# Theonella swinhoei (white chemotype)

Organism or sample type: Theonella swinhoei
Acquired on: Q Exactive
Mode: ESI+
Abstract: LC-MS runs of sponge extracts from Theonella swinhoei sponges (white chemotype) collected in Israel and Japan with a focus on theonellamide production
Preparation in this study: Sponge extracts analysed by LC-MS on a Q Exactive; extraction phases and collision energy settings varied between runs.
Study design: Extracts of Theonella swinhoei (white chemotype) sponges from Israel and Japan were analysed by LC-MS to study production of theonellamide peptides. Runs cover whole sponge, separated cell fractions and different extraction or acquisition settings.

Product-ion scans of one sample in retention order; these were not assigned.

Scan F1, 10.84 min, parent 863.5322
ions:
  133.0857: 32
  177.1118: 13
  845.4614: 100
  846.4645: 61
  847.4568: 27
  848.3931: 12
  855.4003: 42
  855.9037: 43
  856.4035: 30
  857.3957: 12

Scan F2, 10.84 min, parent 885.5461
ions:
  124.0804: 8
  131.0699: 8
  133.0857: 100
  177.1118: 40
  199.1248: 8
  804.3216: 22
  805.3292: 15
  806.3255: 46
  807.3358: 17
  866.4372: 10

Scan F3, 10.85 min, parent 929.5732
ions:
  131.0698: 5
  133.0858: 65
  134.0891: 6
  155.0989: 5
  175.0960: 3
  177.1117: 28
  221.1381: 6
  849.4023: 100
  850.4053: 49
  851.4000: 17

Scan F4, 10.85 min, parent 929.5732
ions:
  131.0701: 4
  133.0857: 63
  146.0933: 4
  155.0984: 4
  177.1117: 29
  221.1387: 9
  835.3804: 7
  849.4005: 100
  850.4021: 56
  851.4081: 22

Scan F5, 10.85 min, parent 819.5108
ions:
  133.0857: 100
  177.1118: 19
  435.2386: 21
  531.2704: 20
  549.2841: 21
  646.3322: 19
  664.4283: 16
  743.3807: 18
  801.4006: 53
  803.4289: 18

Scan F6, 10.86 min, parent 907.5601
ions:
  131.0699: 10
  133.0857: 100
  134.0888: 4
  146.0936: 5
  155.0988: 8
  164.1039: 3
  175.0960: 10
  177.1119: 49
  199.1249: 8
  221.1379: 4

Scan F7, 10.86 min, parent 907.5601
ions:
  131.0700: 10
  133.0858: 100
  134.0889: 4
  146.0931: 7
  155.0986: 10
  164.1038: 4
  175.0961: 8
  177.1118: 50
  221.1379: 11
  815.4098: 9

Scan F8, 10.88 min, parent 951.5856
ions:
  131.0702: 4
  133.0857: 100
  146.0930: 4
  155.0983: 5
  175.0958: 4
  177.1118: 54
  199.1249: 11
  221.1377: 11
  835.3804: 4
  948.5112: 5

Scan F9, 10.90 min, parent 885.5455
ions:
  133.0857: 100
  177.1124: 47
  804.3310: 15
  805.3227: 11
  806.3325: 31
  865.4283: 57
  866.4336: 70
  867.4374: 15
  878.4240: 12
  883.4367: 15

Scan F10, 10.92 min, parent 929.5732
ions:
  133.0857: 32
  177.1119: 11
  221.1381: 2
  835.3890: 17
  849.4008: 100
  850.4052: 59
  851.3992: 23
  852.3967: 7
  867.4421: 2

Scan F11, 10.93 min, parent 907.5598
ions:
  131.0699: 9
  133.0856: 68
  154.9929: 8
  177.1118: 23
  352.4240: 14
  815.4092: 100

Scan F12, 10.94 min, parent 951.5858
ions:
  131.0703: 8
  133.0856: 100
  159.1002: 5
  177.1117: 45
  289.7436: 7
  534.9788: 8
  820.2896: 8
  876.4530: 11
  909.5446: 8

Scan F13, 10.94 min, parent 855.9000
ions:
  284.1706: 4
  704.8152: 4
  839.8815: 6
  840.3768: 4
  847.3923: 5
  847.8886: 5
  848.3937: 100
  848.8947: 78
  849.3941: 17
  855.9021: 62

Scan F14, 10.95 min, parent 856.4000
ions:
  284.1703: 6
  815.4141: 5
  839.8837: 7
  847.3924: 7
  848.3939: 100
  848.8951: 99
  849.3957: 43
  849.8974: 8
  854.4307: 9
  856.4026: 59

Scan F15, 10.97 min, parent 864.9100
ions:
  845.4614: 100
  846.4647: 71
  847.4604: 30
  848.4056: 13
  855.4014: 58
  855.9022: 56
  856.4034: 42
  856.9031: 21
  857.3969: 14
  864.9021: 24

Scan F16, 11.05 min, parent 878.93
ions:
  831.4421: 8
  855.4005: 53
  855.9034: 56
  856.4046: 35
  856.9069: 21
  857.3965: 7
  861.4690: 10
  862.4218: 6
  863.4219: 10
  878.9196: 100

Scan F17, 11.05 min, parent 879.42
ions:
  831.4401: 7
  855.4016: 53
  855.9037: 64
  856.3950: 40
  856.9072: 10
  857.4077: 7
  862.4222: 11
  862.9210: 8
  863.4156: 31
  879.4316: 100

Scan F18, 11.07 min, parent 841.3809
ions:
  690.8033: 4
  715.3435: 5
  769.3378: 4
  783.3379: 5
  796.5205: 3
  797.5219: 3
  798.5264: 3
  832.8762: 10
  833.3761: 9
  841.3860: 100

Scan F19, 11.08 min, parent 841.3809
ions:
  133.0859: 3
  733.4066: 3
  783.8469: 5
  784.3349: 4
  796.5070: 4
  798.5271: 5
  832.8803: 9
  833.3596: 6
  834.3726: 5
  841.3855: 100

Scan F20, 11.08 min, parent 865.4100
ions:
  845.4613: 78
  846.4645: 100
  847.4719: 36
  849.3980: 12
  855.4017: 49
  855.9039: 68
  856.4031: 40
  856.9030: 22
  857.4022: 13
  863.4703: 64

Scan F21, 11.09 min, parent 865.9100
ions:
  845.4543: 8
  846.4643: 100
  847.4708: 39
  848.4404: 9
  849.4019: 14
  855.4003: 48
  855.9020: 55
  856.4006: 35
  856.9017: 21
  857.4005: 11

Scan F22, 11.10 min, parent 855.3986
ions:
  714.3198: 9
  800.4088: 15
  847.3948: 14
  847.8940: 10
  848.3925: 100
  848.8954: 83
  849.3953: 67
  849.8943: 23
  850.3940: 11
  855.4105: 13

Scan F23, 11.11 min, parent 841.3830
ions:
  217.7888: 3
  229.0528: 4
  266.1921: 4
  267.1346: 5
  469.6801: 6
  470.1649: 4
  548.1436: 5
  832.8790: 6
  834.3771: 9
  841.3831: 100

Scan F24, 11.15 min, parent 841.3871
ions:
  147.0437: 10
  204.0644: 13
  267.1326: 13
  492.1732: 13
  544.2774: 8
  614.2641: 7
  796.5169: 26
  798.5164: 11
  834.3697: 9
  841.3856: 100

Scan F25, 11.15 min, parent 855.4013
ions:
  147.0439: 22
  204.0656: 17
  267.1341: 17
  492.1737: 62
  800.4041: 100
  801.4055: 52
  848.3979: 65
  848.8994: 96
  849.3889: 86
  849.9009: 62

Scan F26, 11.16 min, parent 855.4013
ions:
  267.1334: 15
  489.3041: 20
  800.4020: 34
  846.8871: 7
  847.3851: 16
  848.3922: 61
  848.8936: 63
  849.3995: 38
  849.8934: 17
  855.4022: 100

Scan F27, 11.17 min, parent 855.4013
ions:
  204.0650: 22
  273.1583: 15
  489.3065: 46
  490.3048: 26
  492.1732: 31
  800.4041: 82
  848.3975: 100
  848.8932: 100
  849.4018: 68
  849.8983: 30

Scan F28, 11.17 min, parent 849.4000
ions:
  381.1654: 11
  830.4296: 4
  831.4448: 57
  832.4517: 27
  833.4351: 5
  839.8743: 3
  840.3773: 4
  840.8730: 4
  847.4667: 65
  849.4021: 100

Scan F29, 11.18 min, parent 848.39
ions:
  284.1709: 2
  381.1649: 4
  449.2585: 3
  545.2934: 3
  563.3006: 2
  829.4385: 4
  830.4401: 3
  831.4459: 24
  832.4500: 9
  846.4639: 100

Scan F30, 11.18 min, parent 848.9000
ions:
  267.1328: 8
  381.1656: 18
  697.8112: 8
  790.3518: 7
  830.4385: 10
  831.4454: 100
  832.4517: 43
  840.3890: 10
  846.4622: 44
  848.8978: 84

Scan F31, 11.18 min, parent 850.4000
ions:
  267.1307: 5
  381.1640: 23
  489.2976: 12
  831.4442: 86
  832.4473: 50
  833.4226: 14
  848.3969: 30
  848.4357: 31
  848.8958: 80
  850.4070: 100

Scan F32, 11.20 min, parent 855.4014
ions:
  227.1742: 4
  245.1636: 13
  267.1325: 7
  273.1579: 14
  489.3057: 21
  846.8893: 8
  848.3882: 25
  848.8976: 24
  849.3893: 4
  855.4017: 100

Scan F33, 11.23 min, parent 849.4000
ions:
  267.1335: 4
  802.4485: 2
  830.4449: 2
  831.4454: 25
  832.4521: 14
  847.4662: 100
  849.3981: 100

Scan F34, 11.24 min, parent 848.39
ions:
  448.2532: 2
  449.2555: 2
  545.2891: 3
  563.2972: 2
  829.4380: 3
  830.4359: 2
  831.4440: 8
  832.4547: 2
  846.4631: 100

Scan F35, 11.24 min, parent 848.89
ions:
  449.2557: 13
  545.2880: 10
  563.2997: 10
  802.4547: 9
  830.4444: 17
  831.4451: 73
  832.4561: 35
  841.3832: 6
  846.4621: 100
  848.8969: 50

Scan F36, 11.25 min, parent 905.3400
ions:
  147.0434: 75
  204.0668: 59
  267.1338: 85
  275.1740: 71
  303.1698: 65
  410.6943: 46
  492.1738: 77
  631.9594: 56
  803.4063: 63
  822.4181: 100

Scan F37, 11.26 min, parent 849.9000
ions:
  204.0639: 11
  489.1606: 25
  490.1630: 7
  492.1697: 13
  688.1572: 7
  797.5148: 8
  818.8879: 9
  831.4495: 100
  832.4352: 38
  847.4651: 59

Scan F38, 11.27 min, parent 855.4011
ions:
  147.0435: 12
  204.0650: 14
  245.1642: 78
  246.1677: 5
  267.1330: 18
  273.1588: 92
  274.1617: 11
  704.8188: 10
  847.3842: 5
  855.4004: 100

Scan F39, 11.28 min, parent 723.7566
ions:
  147.0439: 11
  452.1787: 9
  480.1613: 6
  489.1652: 100
  489.6651: 82
  490.1669: 26
  508.1369: 9
  543.7960: 5
  630.5013: 6
  708.4756: 31

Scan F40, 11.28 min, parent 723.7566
ions:
  138.0547: 6
  147.0439: 7
  198.0988: 4
  204.0650: 5
  452.1794: 6
  480.6657: 6
  489.1630: 100
  489.6647: 70
  490.1653: 33
  509.1418: 5

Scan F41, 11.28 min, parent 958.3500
ions:
  147.0436: 45
  193.0981: 20
  204.0652: 61
  210.1118: 32
  267.1331: 100
  268.1360: 27
  489.1644: 63
  489.6668: 44
  492.1718: 23
  914.5684: 15

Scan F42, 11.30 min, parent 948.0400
ions:
  849.3992: 100
  850.4007: 67
  851.4032: 29
  875.0162: 24
  903.5538: 36
  904.0550: 50
  904.5605: 46
  905.0576: 31
  905.5535: 13
  946.3456: 54

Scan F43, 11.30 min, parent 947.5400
ions:
  849.4016: 100
  850.4052: 57
  851.4008: 24
  852.4138: 5
  903.5657: 27
  904.0506: 23
  904.5591: 27
  905.0699: 18
  905.5650: 7
  945.3345: 16

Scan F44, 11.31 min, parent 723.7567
ions:
  138.9996: 6
  147.0437: 7
  204.0657: 8
  267.1329: 7
  331.3470: 7
  439.2911: 6
  489.1656: 100
  489.6660: 69
  490.1666: 38
  708.4740: 39

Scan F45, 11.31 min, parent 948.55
ions:
  748.0545: 11
  849.4054: 55
  850.4076: 100
  851.3973: 52
  903.5617: 48
  904.0649: 69
  904.5547: 61
  905.0571: 40
  905.5550: 29
  946.3408: 29

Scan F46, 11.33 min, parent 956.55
ions:
  204.0652: 19
  267.1333: 40
  489.1659: 16
  489.3037: 34
  492.1722: 52
  911.5475: 9
  912.5616: 100
  913.0623: 16
  913.5673: 57
  914.5644: 33

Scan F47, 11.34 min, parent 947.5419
ions:
  849.4045: 27
  850.3982: 100
  851.4003: 65
  871.3835: 13
  903.5753: 55
  904.0502: 60
  904.5613: 78
  905.0559: 43
  905.5624: 39
  906.0610: 26

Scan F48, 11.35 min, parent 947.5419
ions:
  686.3767: 8
  849.4004: 100
  850.4020: 71
  851.4084: 31
  875.5145: 7
  903.5536: 25
  904.0593: 35
  904.5596: 37
  905.0671: 29
  905.5568: 16

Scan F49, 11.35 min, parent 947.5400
ions:
  849.4014: 100
  850.4061: 48
  851.4021: 29
  903.5568: 38
  904.0609: 35
  904.5634: 49
  905.0579: 22
  905.5580: 18
  930.3351: 6
  945.3412: 26

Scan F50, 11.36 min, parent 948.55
ions:
  849.3994: 72
  850.4057: 100
  851.4049: 45
  903.5551: 44
  904.0581: 52
  904.5616: 36
  905.0559: 45
  905.5621: 33
  906.0650: 14
  946.3404: 25

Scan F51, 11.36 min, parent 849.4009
ions:
  188.1290: 61
  300.9912: 61
  489.3063: 92
  713.2501: 86
  759.3212: 100
  835.3974: 93
  846.8822: 91
  847.3931: 78

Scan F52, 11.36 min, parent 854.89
ions:
  126.9111: 42
  201.9559: 51
  247.7758: 70
  451.9026: 75
  515.9504: 79
  691.3042: 79
  783.3514: 97
  846.4104: 85
  854.8999: 100

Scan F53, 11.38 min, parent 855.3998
ions:
  121.9428: 4
  150.0330: 6
  223.1627: 6
  295.2225: 7
  422.4307: 7
  489.3041: 10
  796.4695: 9
  847.9016: 9
  848.3878: 32
  855.3997: 100

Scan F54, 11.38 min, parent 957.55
ions:
  229.2684: 6
  489.3024: 14
  490.3057: 9
  584.4378: 8
  849.3990: 14
  912.5551: 100
  913.0645: 28
  913.5620: 62
  914.5655: 30
  941.4271: 14

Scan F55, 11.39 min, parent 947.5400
ions:
  849.3997: 100
  850.4020: 53
  851.4034: 22
  874.0038: 6
  903.5520: 30
  904.0588: 27
  904.5567: 43
  905.0559: 34
  905.5615: 20
  945.3419: 35

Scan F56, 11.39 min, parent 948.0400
ions:
  849.4009: 100
  850.4059: 80
  851.4034: 43
  886.5548: 10
  903.5682: 38
  904.0522: 57
  904.5630: 57
  905.0563: 39
  905.5576: 30
  946.3403: 96

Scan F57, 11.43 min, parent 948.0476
ions:
  849.4050: 48
  850.4028: 97
  851.4058: 35
  903.5676: 54
  904.0671: 52
  904.5563: 100
  905.0596: 83
  905.5659: 70
  906.0586: 39
  946.3395: 45

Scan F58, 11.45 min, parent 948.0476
ions:
  849.4018: 32
  850.4036: 18
  851.3954: 5
  852.4192: 5
  903.5577: 29
  904.0560: 41
  904.5620: 35
  905.0622: 31
  905.5463: 21
  946.3392: 100

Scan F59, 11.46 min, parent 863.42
ions:
  183.1124: 11
  296.1961: 13
  367.2333: 9
  530.9808: 7
  693.5080: 8
  845.4642: 46
  846.4625: 25
  859.7083: 30
  861.4779: 14
  863.4086: 100

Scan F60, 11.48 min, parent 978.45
ions:
  231.1482: 2
  251.7609: 2
  339.2191: 2
  449.2010: 2
  772.3286: 2
  824.5264: 2
  959.3475: 3
  978.4449: 100

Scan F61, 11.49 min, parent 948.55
ions:
  849.4036: 45
  850.4022: 17
  866.0073: 18
  903.5580: 68
  904.0558: 96
  904.5583: 100
  905.0516: 72
  905.5699: 60
  906.0575: 33
  946.3348: 97

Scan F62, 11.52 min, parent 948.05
ions:
  849.3997: 12
  850.4073: 9
  874.5192: 4
  903.5547: 36
  904.0532: 31
  904.5557: 29
  905.0635: 21
  905.5616: 13
  906.0500: 12
  946.3417: 100

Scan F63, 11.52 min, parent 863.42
ions:
  195.9753: 5
  220.2646: 6
  241.9822: 6
  264.1039: 6
  427.5167: 8
  718.3621: 7
  762.4822: 7
  772.4455: 8
  845.4625: 11
  863.4123: 100

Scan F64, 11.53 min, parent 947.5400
ions:
  434.2397: 10
  530.2709: 10
  849.3992: 21
  850.4101: 14
  903.5539: 46
  904.0557: 51
  904.5570: 63
  905.0534: 38
  905.5595: 18
  945.3380: 100

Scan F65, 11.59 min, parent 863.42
ions:
  124.0533: 6
  159.0035: 5
  361.8286: 8
  491.2174: 7
  576.1016: 9
  651.6883: 8
  819.5197: 11
  861.4830: 27
  863.4127: 100

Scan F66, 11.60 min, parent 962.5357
ions:
  859.4742: 35
  860.4773: 44
  861.4750: 23
  875.4681: 84
  876.4702: 100
  877.4708: 55
  878.4729: 17
  919.5795: 8
  920.0804: 8
  962.5330: 9

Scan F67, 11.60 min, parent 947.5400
ions:
  849.4083: 71
  850.4048: 51
  851.4155: 13
  903.0588: 14
  903.5623: 68
  904.0553: 62
  904.5590: 100
  905.0615: 89
  905.5681: 71
  906.0678: 17

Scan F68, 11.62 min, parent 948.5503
ions:
  871.3873: 14
  876.0219: 14
  886.0198: 13
  904.0537: 40
  904.5628: 70
  905.0652: 50
  905.5587: 100
  906.0645: 55
  906.5671: 49
  907.0672: 26

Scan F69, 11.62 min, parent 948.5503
ions:
  849.4077: 34
  850.3990: 37
  851.4047: 13
  903.5530: 39
  904.0605: 60
  904.5563: 75
  905.0569: 59
  905.5669: 100
  906.0658: 65
  906.5698: 62

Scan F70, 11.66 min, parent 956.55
ions:
  202.1001: 9
  912.0548: 10
  912.3865: 8
  912.5551: 100
  913.0615: 43
  913.5589: 70
  914.0577: 23
  914.3731: 7
  914.5638: 21
  956.5463: 28

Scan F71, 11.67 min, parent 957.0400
ions:
  894.5513: 9
  895.5471: 7
  911.5438: 7
  912.0592: 6
  912.5607: 100
  913.0576: 36
  913.5610: 57
  914.0630: 7
  914.3715: 13
  914.5559: 24

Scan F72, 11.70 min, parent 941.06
ions:
  863.4153: 22
  867.0298: 9
  867.5319: 9
  868.0301: 8
  895.5615: 11
  896.5649: 100
  897.0654: 22
  897.5665: 63
  898.0623: 10
  898.5698: 24

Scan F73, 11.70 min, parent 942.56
ions:
  863.4185: 100
  864.4159: 41
  867.5280: 12
  868.5251: 10
  896.5679: 53
  897.0608: 23
  897.5685: 76
  898.0604: 20
  898.5666: 36
  899.5684: 9

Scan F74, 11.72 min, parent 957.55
ions:
  417.8127: 6
  576.0590: 6
  857.1345: 5
  894.5489: 8
  912.5567: 100
  913.0602: 24
  913.5593: 68
  914.0594: 10
  914.5583: 41
  957.5530: 20

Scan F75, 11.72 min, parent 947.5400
ions:
  875.0118: 11
  886.5582: 11
  895.5478: 14
  899.4626: 12
  900.4745: 15
  903.5533: 60
  904.0574: 56
  904.5612: 100
  905.0676: 86
  905.5705: 68

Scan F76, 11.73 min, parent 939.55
ions:
  867.0258: 14
  867.5269: 20
  868.0253: 13
  894.5478: 39
  895.0491: 6
  895.5554: 36
  896.0605: 17
  896.5626: 100
  897.0645: 50
  897.5649: 43

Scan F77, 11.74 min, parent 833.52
ions:
  183.1373: 21
  223.1683: 21
  420.1951: 27
  618.8032: 15
  810.5114: 19
  811.0190: 25
  811.5209: 16
  817.4185: 20
  831.4441: 98
  833.5120: 100

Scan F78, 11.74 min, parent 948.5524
ions:
  874.0203: 10
  875.0095: 11
  896.0564: 12
  903.5529: 30
  904.0601: 67
  904.5604: 100
  905.0551: 33
  905.5720: 42
  906.0630: 25
  906.5545: 11

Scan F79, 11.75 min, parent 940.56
ions:
  867.0299: 15
  867.5278: 19
  868.0290: 13
  895.5567: 26
  896.0640: 13
  896.5651: 100
  897.0650: 76
  897.5653: 69
  898.0631: 28
  898.5656: 16

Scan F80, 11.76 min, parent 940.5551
ions:
  863.4172: 83
  864.4238: 18
  867.0286: 13
  867.5306: 18
  868.0313: 16
  896.5652: 93
  897.0662: 91
  897.5643: 100
  898.0671: 41
  898.5703: 26

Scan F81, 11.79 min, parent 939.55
ions:
  867.0283: 17
  867.5309: 13
  868.0256: 9
  894.5479: 35
  895.5607: 35
  896.0614: 17
  896.5627: 100
  897.0640: 82
  897.5653: 45
  898.0641: 8

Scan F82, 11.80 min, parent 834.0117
ions:
  121.1008: 39
  123.0803: 55
  135.1163: 42
  147.1166: 51
  149.1322: 53
  183.1376: 100
  223.1689: 64
  300.1368: 93
  592.2633: 64
  794.3669: 90

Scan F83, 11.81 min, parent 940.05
ions:
  867.0227: 21
  867.5278: 24
  868.0262: 17
  894.5498: 30
  895.5596: 39
  896.0616: 16
  896.5630: 100
  897.0651: 85
  897.5651: 69
  898.0619: 22

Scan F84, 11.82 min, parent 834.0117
ions:
  121.1009: 37
  123.0802: 63
  135.1165: 42
  147.1169: 42
  149.1318: 52
  161.1319: 38
  183.1376: 100
  223.1691: 56
  263.2005: 35
  300.1362: 85

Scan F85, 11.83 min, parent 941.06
ions:
  867.0219: 16
  867.5214: 20
  868.0294: 12
  895.5658: 29
  896.0594: 31
  896.5657: 100
  897.0649: 83
  897.5638: 76
  898.0643: 28
  898.5654: 23

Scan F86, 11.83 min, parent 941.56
ions:
  863.4090: 20
  867.0302: 19
  867.5260: 19
  868.0347: 16
  896.0586: 29
  896.5643: 100
  897.0631: 79
  897.5675: 86
  898.0634: 39
  898.5669: 26

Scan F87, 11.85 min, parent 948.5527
ions:
  875.0320: 33
  886.5456: 12
  894.5513: 14
  895.5522: 32
  903.5448: 34
  904.0574: 53
  904.5624: 89
  905.0635: 100
  905.5554: 88
  906.0778: 14

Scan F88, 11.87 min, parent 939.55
ions:
  866.0244: 8
  866.5186: 7
  867.0240: 11
  867.5297: 13
  878.5591: 7
  895.5582: 29
  896.0607: 28
  896.5629: 100
  897.0634: 50
  897.5671: 38

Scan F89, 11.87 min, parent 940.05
ions:
  867.0257: 15
  867.5269: 16
  868.0291: 11
  878.5516: 8
  895.5593: 25
  896.0592: 32
  896.5631: 100
  897.0634: 54
  897.5631: 60
  898.0633: 14

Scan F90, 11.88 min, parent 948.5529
ions:
  875.0291: 15
  875.5241: 21
  896.0555: 19
  896.5530: 17
  897.5263: 17
  904.5605: 98
  905.0660: 100
  905.5639: 65
  906.0612: 33
  906.5688: 14

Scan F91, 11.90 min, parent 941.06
ions:
  867.0237: 15
  867.5289: 22
  868.0284: 13
  895.5594: 12
  896.0616: 19
  896.5641: 100
  897.0651: 77
  897.5657: 72
  898.0672: 34
  898.5677: 21

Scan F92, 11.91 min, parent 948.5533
ions:
  875.5330: 24
  886.0190: 44
  886.5151: 36
  896.5530: 30
  900.5162: 21
  904.5604: 72
  905.0621: 100
  905.5593: 89
  906.0602: 52
  906.5606: 23

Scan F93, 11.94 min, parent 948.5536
ions:
  886.0201: 23
  886.5253: 18
  896.0486: 20
  896.5582: 16
  900.0157: 16
  904.5597: 80
  905.0630: 100
  905.5635: 64
  906.0661: 35
  906.5645: 23

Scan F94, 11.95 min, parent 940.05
ions:
  867.0281: 14
  867.5281: 15
  868.0275: 13
  878.5529: 8
  895.5563: 14
  896.0616: 14
  896.5642: 100
  897.0652: 99
  897.5656: 70
  898.0651: 22

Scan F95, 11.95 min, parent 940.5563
ions:
  867.0256: 9
  867.5310: 13
  868.0288: 16
  878.5566: 7
  896.5646: 48
  897.0660: 100
  897.5659: 89
  898.0664: 49
  898.5657: 21
  899.0678: 8

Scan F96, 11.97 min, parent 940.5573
ions:
  867.0297: 16
  867.5254: 17
  868.0273: 14
  896.0627: 10
  896.5647: 76
  897.0651: 100
  897.5656: 86
  898.0638: 45
  898.5660: 20
  899.0660: 8

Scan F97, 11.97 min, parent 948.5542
ions:
  895.5483: 14
  896.5540: 15
  903.5517: 28
  904.0593: 41
  904.5604: 90
  905.0613: 100
  905.5635: 71
  906.0639: 33
  906.5509: 21
  927.0564: 16

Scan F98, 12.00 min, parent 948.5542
ions:
  202.1009: 15
  895.5544: 16
  896.0522: 19
  903.5577: 20
  904.0579: 20
  904.5608: 100
  905.0621: 90
  905.5622: 56
  906.0564: 34
  906.5517: 16

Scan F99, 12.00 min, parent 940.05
ions:
  867.0287: 16
  867.5287: 14
  868.0353: 9
  878.5535: 9
  895.5576: 21
  896.0620: 24
  896.5632: 100
  897.0641: 91
  897.5653: 58
  898.0665: 23

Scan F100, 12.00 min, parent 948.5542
ions:
  875.5333: 26
  876.0303: 22
  895.5503: 20
  896.5599: 26
  904.0582: 29
  904.5635: 100
  905.0613: 87
  905.5599: 79
  906.0619: 35
  906.5677: 25

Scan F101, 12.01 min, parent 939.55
ions:
  867.0308: 15
  867.5283: 13
  868.0277: 6
  886.5500: 6
  894.5461: 7
  895.5574: 30
  896.0594: 27
  896.5631: 100
  897.0647: 86
  897.5632: 42

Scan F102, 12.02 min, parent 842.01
ions:
  149.1319: 4
  183.1378: 10
  223.1680: 11
  299.0121: 5
  415.7878: 7
  650.8181: 7
  651.8774: 6
  796.4987: 100
  797.4980: 39
  840.4909: 11

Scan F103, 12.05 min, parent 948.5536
ions:
  875.5180: 14
  876.0297: 14
  895.5634: 17
  896.0535: 19
  903.5546: 19
  904.0596: 26
  904.5635: 91
  905.0651: 100
  905.5612: 70
  906.0631: 47

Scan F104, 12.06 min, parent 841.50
ions:
  183.1380: 15
  223.1684: 16
  777.4860: 7
  794.4911: 6
  795.5018: 100
  796.3696: 7
  796.5016: 100
  797.4950: 41
  839.4908: 20
  841.4885: 6

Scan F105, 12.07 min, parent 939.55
ions:
  867.0245: 16
  867.5294: 18
  868.0287: 7
  894.5484: 6
  895.5567: 20
  896.0626: 14
  896.5645: 96
  897.0658: 100
  897.5646: 52
  898.0627: 10

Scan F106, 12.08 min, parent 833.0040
ions:
  121.1012: 10
  123.0804: 30
  149.1322: 14
  183.1376: 32
  191.1429: 11
  263.1998: 13
  424.2271: 10
  810.9991: 11
  821.1259: 10
  831.4401: 100

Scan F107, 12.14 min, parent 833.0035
ions:
  123.0801: 32
  145.1008: 13
  147.1165: 7
  183.1375: 9
  223.1684: 24
  402.8401: 7
  469.8600: 8
  661.1851: 9
  792.7601: 9
  831.4454: 100

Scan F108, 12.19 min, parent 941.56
ions:
  867.5267: 15
  888.5463: 5
  890.0084: 6
  895.5557: 18
  896.0605: 32
  896.5636: 100
  897.0650: 94
  897.5629: 92
  898.0598: 37
  898.5677: 21

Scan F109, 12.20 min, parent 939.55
ions:
  867.0287: 13
  867.5251: 11
  888.0412: 5
  894.5471: 10
  895.5578: 50
  896.0617: 50
  896.5620: 90
  897.0635: 100
  897.5636: 39
  898.0590: 5

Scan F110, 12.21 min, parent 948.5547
ions:
  875.0281: 18
  895.5590: 20
  897.5323: 24
  898.0180: 16
  903.5525: 17
  904.5585: 93
  905.0627: 100
  905.5663: 91
  906.0621: 43
  906.5662: 28

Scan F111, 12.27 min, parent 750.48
ions:
  183.1368: 11
  210.1112: 8
  706.4935: 49
  707.4894: 13
  708.5001: 28
  716.4724: 13
  732.4697: 9
  734.4800: 21
  748.4863: 8
  750.4799: 100

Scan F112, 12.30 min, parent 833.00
ions:
  123.0802: 11
  135.9496: 6
  147.1165: 6
  159.1163: 6
  163.1132: 5
  183.1373: 11
  223.1686: 13
  300.2319: 6
  482.2828: 9
  831.4434: 100

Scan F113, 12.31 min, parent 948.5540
ions:
  875.5275: 11
  895.5582: 14
  896.0588: 14
  896.5632: 19
  904.5623: 88
  905.0634: 100
  905.5635: 64
  906.0631: 29
  906.5720: 16
  927.5632: 10

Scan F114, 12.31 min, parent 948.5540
ions:
  880.5774: 12
  895.5516: 14
  896.5550: 14
  897.5277: 21
  904.5612: 100
  905.0644: 98
  905.5618: 72
  906.0647: 48
  906.5586: 15
  927.0585: 14

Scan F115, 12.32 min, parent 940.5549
ions:
  522.9777: 9
  867.0250: 11
  867.5303: 29
  894.5524: 12
  895.5564: 60
  896.0604: 79
  896.5587: 100
  897.0645: 98
  897.5642: 86
  898.0550: 15

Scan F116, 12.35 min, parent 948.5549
ions:
  876.0251: 18
  895.5568: 14
  896.5596: 14
  897.5320: 13
  904.5616: 92
  905.0629: 100
  905.5629: 64
  906.0646: 27
  906.5555: 16
  927.0613: 15

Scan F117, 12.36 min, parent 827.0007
ions:
  181.1227: 61
  186.1065: 54
  223.1676: 100
  655.9878: 74
  753.7843: 86

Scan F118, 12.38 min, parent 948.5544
ions:
  875.0299: 19
  875.5234: 25
  897.0230: 18
  897.5310: 22
  898.0287: 21
  904.5630: 93
  905.0645: 100
  905.5592: 70
  906.0615: 36
  906.5607: 26
